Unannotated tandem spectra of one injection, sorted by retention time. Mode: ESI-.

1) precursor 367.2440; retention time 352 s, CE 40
strong (>30%): 301.7861
medium (5-30%): 53.0606 202.9876 222.9039

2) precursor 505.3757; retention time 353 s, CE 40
strong (>30%): 59.0126
medium (5-30%): 116.9425 238.8012 301.8011 306.7865 417.8176

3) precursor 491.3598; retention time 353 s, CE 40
strong (>30%): 301.8046
medium (5-30%): 90.8635 124.0873 156.1211 231.7556 445.2669 469.3054

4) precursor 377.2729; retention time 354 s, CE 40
strong (>30%): 50.7331 50.8778 162.2385 251.7215 301.7806

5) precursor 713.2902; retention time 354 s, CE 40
strong (>30%): 61.9871
medium (5-30%): 56.9046 106.0926 301.7931

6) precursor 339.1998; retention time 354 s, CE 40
strong (>30%): 183.0112 339.2001
medium (5-30%): 210.0395 301.7988

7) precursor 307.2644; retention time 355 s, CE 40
strong (>30%): 301.7800 307.2639
medium (5-30%): 52.9213 96.9594 105.8898 289.9621

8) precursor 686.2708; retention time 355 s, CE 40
strong (>30%): 91.0347 301.7694 301.8042 379.2162

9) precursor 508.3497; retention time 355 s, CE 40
strong (>30%): 61.9870 301.7904
medium (5-30%): 50.0726 123.8570 203.1431 267.9684 415.1214 464.4564

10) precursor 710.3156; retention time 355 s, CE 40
strong (>30%): 59.0126
medium (5-30%): 61.9874 281.2512 301.7856 688.4066

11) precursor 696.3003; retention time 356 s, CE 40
strong (>30%): 52.5492 60.1378 82.3765 98.5281 106.5598 112.9214 123.7763 154.3848 301.7844 682.3096

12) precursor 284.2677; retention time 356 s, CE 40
strong (>30%): 284.2675
weak (<5%): 111.1692 131.3576

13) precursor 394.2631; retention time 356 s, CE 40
strong (>30%): 59.0128 61.9871
medium (5-30%): 63.9867 72.0595 106.9705 328.7430

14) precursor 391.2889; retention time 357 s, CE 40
strong (>30%): 59.0126

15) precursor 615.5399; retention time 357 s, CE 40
strong (>30%): 283.2641
medium (5-30%): 283.2994 486.3516
weak (<5%): 122.0153 200.9055 212.9373 431.3535

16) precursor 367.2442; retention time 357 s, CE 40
strong (>30%): 202.9868 301.7840
medium (5-30%): 76.4542 102.2743 123.6235 130.6106 137.3232 154.4116

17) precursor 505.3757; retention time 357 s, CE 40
strong (>30%): 59.0125
medium (5-30%): 301.7842 445.3537
weak (<5%): 102.9572

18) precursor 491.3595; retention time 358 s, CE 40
strong (>30%): 51.0788 53.9607 57.0798 93.8886 249.0310 271.7083 301.7815 303.8563 463.7021

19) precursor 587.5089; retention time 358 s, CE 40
strong (>30%): 255.2329 301.7962
medium (5-30%): 136.8328 149.0285 156.0055 241.8123 310.1766 476.2800 528.9255

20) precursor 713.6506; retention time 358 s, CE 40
strong (>30%): 61.9871
medium (5-30%): 381.3750

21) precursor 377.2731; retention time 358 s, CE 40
strong (>30%): 301.8096
medium (5-30%): 59.8141 130.4616

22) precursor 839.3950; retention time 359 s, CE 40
strong (>30%): 61.9872
medium (5-30%): 59.0126 79.9835 104.0626 301.7927 472.2398 503.9089 527.4750

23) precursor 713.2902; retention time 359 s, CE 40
strong (>30%): 61.9871
medium (5-30%): 381.3743
weak (<5%): 301.7819 301.8154

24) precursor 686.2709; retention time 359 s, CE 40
strong (>30%): 60.0845 111.0227 301.7900 381.9346
medium (5-30%): 74.9065

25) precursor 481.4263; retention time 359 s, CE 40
strong (>30%): 83.0491 301.7862 481.4276
medium (5-30%): 81.0334 167.9393 221.9203 361.9477 403.1489 434.4787

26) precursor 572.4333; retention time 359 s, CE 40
strong (>30%): 233.1547 572.4324
medium (5-30%): 54.9469 109.9990 296.2040 301.8031 340.9118 344.6654

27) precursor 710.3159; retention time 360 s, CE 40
strong (>30%): 59.0126
medium (5-30%): 301.7748 301.8108
weak (<5%): 61.9873 75.0801 302.3033

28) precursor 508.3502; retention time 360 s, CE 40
strong (>30%): 61.9870 301.7887
medium (5-30%): 77.0647 111.1352 116.0714 150.9514 293.1466 303.8431 399.7650

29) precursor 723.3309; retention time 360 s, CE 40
strong (>30%): 61.9871
medium (5-30%): 109.0871 182.1270 234.8198 265.0950 301.7733

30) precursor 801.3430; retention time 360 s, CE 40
strong (>30%): 61.9871
medium (5-30%): 301.7841 535.0824 659.7026
weak (<5%): 60.0632 489.8941

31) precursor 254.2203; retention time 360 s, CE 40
strong (>30%): 254.2205
medium (5-30%): 111.8594 138.9074 153.0589 169.1364

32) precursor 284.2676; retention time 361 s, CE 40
strong (>30%): 284.2675
weak (<5%): 85.0579 105.9086 112.8798 234.0224

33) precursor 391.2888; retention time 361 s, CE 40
strong (>30%): 59.0125
weak (<5%): 301.8041

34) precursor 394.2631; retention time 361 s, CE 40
strong (>30%): 61.9871 301.7981
medium (5-30%): 61.6373 127.2621 128.0748

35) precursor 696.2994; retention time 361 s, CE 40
strong (>30%): 53.9152 83.0239 301.8024 360.7887 374.2239

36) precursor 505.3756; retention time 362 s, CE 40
strong (>30%): 59.0126
medium (5-30%): 103.8955 199.0887 301.7946 348.8819 396.1964

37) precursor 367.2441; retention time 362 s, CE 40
strong (>30%): 52.3558 56.4351 83.5622 171.9722 301.7782

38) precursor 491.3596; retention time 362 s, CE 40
strong (>30%): 301.7794
medium (5-30%): 112.9030 258.7909 262.8141 280.7450

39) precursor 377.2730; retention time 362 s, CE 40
strong (>30%): 51.9460 95.9916 156.0875 301.8071 334.0789 352.3960

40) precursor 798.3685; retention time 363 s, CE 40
strong (>30%): 59.0125
medium (5-30%): 58.9385 204.0753 281.2482 301.7893 581.8306 639.8813

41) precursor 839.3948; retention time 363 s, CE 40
strong (>30%): 61.9871
medium (5-30%): 105.1093 168.0720 301.7762 301.8067

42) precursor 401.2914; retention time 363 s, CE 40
strong (>30%): 97.9853 169.0050 210.8020 225.9496 232.8580 301.7899

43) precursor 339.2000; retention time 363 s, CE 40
strong (>30%): 183.0112 339.1996
medium (5-30%): 117.9730 138.0250 146.8769 258.7344 301.7790 302.9925

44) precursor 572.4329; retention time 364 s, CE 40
strong (>30%): 78.0544 233.1550 301.8055 572.4348
medium (5-30%): 51.9174 97.1032 106.8484

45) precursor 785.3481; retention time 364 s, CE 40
strong (>30%): 61.9870
medium (5-30%): 94.0347 219.0290 220.1566 380.8659

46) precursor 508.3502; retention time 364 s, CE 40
strong (>30%): 61.9871 301.8038
medium (5-30%): 50.5726 59.5311 84.3141 92.1636 107.4531 109.8786 118.2964 217.3540

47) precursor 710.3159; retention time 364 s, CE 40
strong (>30%): 59.0128 61.9870 301.8053
medium (5-30%): 83.8996 210.8425 238.1761 513.1515

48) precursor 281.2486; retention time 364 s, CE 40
strong (>30%): 281.2486

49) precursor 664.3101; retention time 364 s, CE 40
strong (>30%): 339.3270 664.3102
weak (<5%): 51.2250 67.5173 83.0220 83.4989 180.5124

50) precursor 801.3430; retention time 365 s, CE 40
strong (>30%): 61.9870
medium (5-30%): 126.8844 153.8932 161.0787 169.1964 248.8616 260.9624 301.7811 312.8194

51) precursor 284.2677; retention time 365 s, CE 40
strong (>30%): 284.2678
weak (<5%): 81.1260 82.4008 133.6883 137.8936 141.3738 251.3956

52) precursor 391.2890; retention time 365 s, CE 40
strong (>30%): 59.0125
weak (<5%): 301.7918 331.2679

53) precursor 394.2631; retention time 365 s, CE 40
strong (>30%): 61.9870
medium (5-30%): 59.0128 61.9749 86.0282 301.7954 306.3675

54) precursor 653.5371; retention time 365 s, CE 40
strong (>30%): 59.0126
medium (5-30%): 76.1037 167.1075 296.6887 427.4743

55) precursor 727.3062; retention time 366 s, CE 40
strong (>30%): 61.9872 301.7931 339.3264 664.3096 725.6662
medium (5-30%): 511.5360

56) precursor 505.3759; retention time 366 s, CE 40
strong (>30%): 59.0125
medium (5-30%): 301.7834 445.3515 493.7543

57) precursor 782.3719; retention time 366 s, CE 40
strong (>30%): 59.0125
medium (5-30%): 58.9863 61.9872 70.8857 174.1385 301.7760 431.0467

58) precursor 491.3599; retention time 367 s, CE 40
strong (>30%): 301.7830
medium (5-30%): 52.9881 231.9757 350.1629

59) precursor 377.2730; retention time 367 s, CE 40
strong (>30%): 54.3638 55.6064 64.6741 87.0322 94.3792 153.6887 207.5678 291.1371 301.7928

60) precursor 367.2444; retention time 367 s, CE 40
strong (>30%): 199.0508 262.0821 290.3105 301.8007

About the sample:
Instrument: Thermo Q Exactive HF hybrid Orbitrap
Study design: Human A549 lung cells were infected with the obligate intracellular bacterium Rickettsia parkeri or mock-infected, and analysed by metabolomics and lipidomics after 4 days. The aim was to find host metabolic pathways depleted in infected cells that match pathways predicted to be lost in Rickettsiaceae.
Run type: blank
Study: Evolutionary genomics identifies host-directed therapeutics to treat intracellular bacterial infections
